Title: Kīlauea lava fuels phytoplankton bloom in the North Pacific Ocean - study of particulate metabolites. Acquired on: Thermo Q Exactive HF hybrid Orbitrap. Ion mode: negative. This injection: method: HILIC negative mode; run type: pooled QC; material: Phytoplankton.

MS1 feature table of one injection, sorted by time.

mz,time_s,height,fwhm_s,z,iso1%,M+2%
272.884,500,1.0e5,16,-,-,-
112.985,500,6.8e4,12,-,-,-
215.092,500,5.9e4,12,-,-,-
215.129,501,2.4e5,8,-,-,-
117.091,501,8.0e4,16,-,-,-
235.121,501,7.4e4,24,-,-,-
160.097,502,3.5e5,16,-,-,-
155.946,502,2.1e5,27,-,-,-
156.943,502,1.5e5,24,-,-,-
60.974,502,1.1e5,13,-,-,-
196.866,502,7.8e4,5,-,-,-
361.131,503,2.1e5,11,-,-,-
60.979,503,1.3e5,13,-,-,-
323.074,503,1.3e5,5,-,-,-
72.992,503,1.2e5,37,-,-,-
119.034,503,1.1e5,11,-,-,-
230.014,503,9.8e4,6,-,-,-
171.138,503,7.6e4,6,-,-,-
95.975,503,7.3e4,6,-,-,-
242.873,503,7.1e4,6,-,-,-
140.071,504,1.1e5,87,-,-,-
164.035,505,2.0e5,19,-,-,-
60.958,505,1.7e5,13,-,-,-
205.999,505,1.5e5,9,-,-,-
190.022,505,1.3e5,14,-,-,-
328.906,505,1.1e5,92,-,-,-
242.104,505,9.1e4,17,-,-,-
184.061,505,7.1e4,12,-,-,-
61.002,506,2.6e5,10,-,-,-
172.023,506,2.3e5,13,-,-,-
240.871,506,2.0e5,99,-,-,-
108.995,506,9.4e4,4,-,-,-
233.155,506,9.1e4,16,-,-,-
101.023,507,1.6e5,16,-,-,-
115.039,507,9.6e4,12,-,-,-
96.984,507,8.6e4,20,-,-,-
256.086,507,1.4e5,24,-,-,-
201.113,507,1.1e5,9,-,-,-
151.039,507,8.2e4,15,-,-,-
283.130,508,1.4e5,15,-,-,-
71.013,509,1.1e5,17,-,-,-
148.961,509,9.0e4,7,-,-,-
199.170,509,6.5e4,17,-,-,-
150.937,510,9.0e4,4,-,-,-
227.201,510,7.6e4,17,-,-,-
266.742,512,1.2e5,11,-,-,-
258.783,514,1.9e5,12,-,-,-
268.740,514,1.5e5,62,-,-,-
60.967,515,2.7e5,5,-,-,-
260.781,515,1.6e5,9,-,-,-
391.667,515,1.0e5,8,-,-,-
256.784,515,7.8e4,7,-,-,-
212.872,515,7.1e4,20,-,-,-
83.024,516,3.3e5,5,-,-,-
307.678,516,1.9e5,19,-,-,-
91.029,516,1.6e5,8,-,-,-
61.021,516,8.6e4,12,-,-,-
243.766,516,8.2e4,9,-,-,-
75.993,516,8.1e4,8,-,-,-
157.050,516,7.0e4,5,-,-,-
389.669,517,1.1e5,4,-,-,-
152.035,517,1.1e5,67,-,-,-
216.898,517,1.0e5,10,-,-,-
233.932,518,8.2e4,8,-,-,-
76.990,518,8.0e4,9,-,-,-
367.649,518,1.8e5,9,-,-,-
60.979,518,1.2e5,8,-,-,-
61.010,518,9.9e4,6,-,-,-
87.008,518,9.5e4,6,-,-,-
255.882,519,2.4e5,14,-,-,-
368.648,519,2.1e5,11,-,-,-
362.651,519,1.5e5,7,-,-,-
286.731,519,9.4e4,14,-,-,-
302.786,519,9.0e4,7,-,-,-
366.648,520,2.1e5,11,-,-,-
60.947,520,2.1e5,29,-,-,-
205.901,520,1.8e5,9,-,-,-
61.036,520,1.7e5,8,-,-,-
365.650,520,1.3e5,12,-,-,-
372.648,520,1.1e5,13,-,-,-
116.071,520,1.0e5,15,-,-,-
256.879,521,1.9e5,39,-,-,-
358.856,522,2.2e5,33,-,-,-
218.896,522,1.8e5,15,-,-,-
364.649,522,1.7e5,12,-,-,-
382.623,522,1.5e5,10,-,-,-
475.825,522,8.1e4,7,-,-,-
203.903,522,7.6e4,8,-,-,-
300.785,522,7.3e4,6,-,-,-
117.091,523,7.3e4,7,-,-,-
220.894,525,7.9e4,22,-,-,-
373.608,526,3.0e5,3,-,-,-
377.604,526,2.3e5,8,-,-,-
198.798,526,1.7e5,17,-,-,-
373.773,526,1.4e5,23,-,-,-
80.728,527,1.3e5,7,-,-,-
78.737,527,1.1e5,30,-,-,-
227.201,527,1.1e5,7,-,-,-
284.733,527,8.4e4,18,-,-,-
278.819,527,7.8e4,9,-,-,-
